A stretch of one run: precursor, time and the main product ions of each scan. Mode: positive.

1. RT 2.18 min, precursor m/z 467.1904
467.1921	100
289.0526	67
161.1338	13
354.1040	10
249.1163	9
368.8788	9
153.1208	9
454.3405	9
152.0723	9
268.0426	9
271.0376	9
291.0628	9
325.8402	9
133.1028	8

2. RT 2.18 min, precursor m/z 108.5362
96.0097	100
87.0052	82
88.9529	64

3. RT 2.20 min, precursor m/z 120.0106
120.0112	100
96.9945	18
117.0036	17
78.9498	15
78.9837	14
97.0063	11
97.0283	11
99.9094	6

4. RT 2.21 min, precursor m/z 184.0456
159.9701	100
142.9825	33
113.9637	29
172.9718	25
141.9554	18
97.9617	17
178.9788	16
160.9676	14
173.0372	13
82.0683	12
121.0246	12
175.0433	11
162.0045	10
155.0617	9

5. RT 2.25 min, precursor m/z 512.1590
229.0856	100
391.1401	19
230.0893	15
175.0398	10
512.1567	6
201.0523	3
201.0916	3
214.0574	3

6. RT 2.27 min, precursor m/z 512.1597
229.0870	100
183.0651	36
175.0352	20
452.8062	13
185.0709	13
230.0868	13
261.0462	12
437.9977	12
269.9156	11
510.1953	10
399.2930	10
454.4164	10
145.0289	9
154.0135	9

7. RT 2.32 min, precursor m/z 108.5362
87.0032	100
96.0097	56
95.0146	28
94.9905	24

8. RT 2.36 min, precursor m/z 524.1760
524.1708	100
276.1245	40
258.1093	37
498.4976	34
507.4983	27
507.9898	22
321.9282	20
177.0535	18
209.1502	18
522.2250	18
178.0629	17
121.0283	16
510.4978	15
451.4890	14

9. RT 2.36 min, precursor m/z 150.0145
150.0143	100
122.0199	24
109.1050	11
143.0576	10
132.0026	10
118.0061	9
90.9820	9
145.0066	9
105.0303	8
126.9966	8
136.9977	8
99.0034	7
128.0191	6
146.0204	6

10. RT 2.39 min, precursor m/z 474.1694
474.1694	100
430.1810	91
185.0983	70
431.1833	30
203.0707	26
127.0311	24
186.1022	11
230.0964	8
432.1765	7
187.0980	6
175.0385	5
204.0733	3
459.4731	3
245.0809	3

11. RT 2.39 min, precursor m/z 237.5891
203.0707	100
230.0991	44
186.1059	37
127.0321	26
175.0400	25
204.0720	17
187.0386	11
231.0958	6
187.1089	5
188.0999	4
147.0438	4
131.0463	3

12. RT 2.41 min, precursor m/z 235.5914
203.0687	100
186.1065	79
224.0982	56
230.0928	56
211.0728	45
183.0827	37
126.0247	30
127.0317	30
121.0278	24
175.0338	24
213.9175	21
144.0378	19
80.9794	19
118.0008	19

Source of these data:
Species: Citrus sinensis
Acquired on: maXis 4G
Preparation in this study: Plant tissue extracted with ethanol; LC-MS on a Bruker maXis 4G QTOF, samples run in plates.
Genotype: rootstock: Sour Orange
Material: Roots
Hlb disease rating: 1
Strain: Parson Brown
Health: Survivor
Project: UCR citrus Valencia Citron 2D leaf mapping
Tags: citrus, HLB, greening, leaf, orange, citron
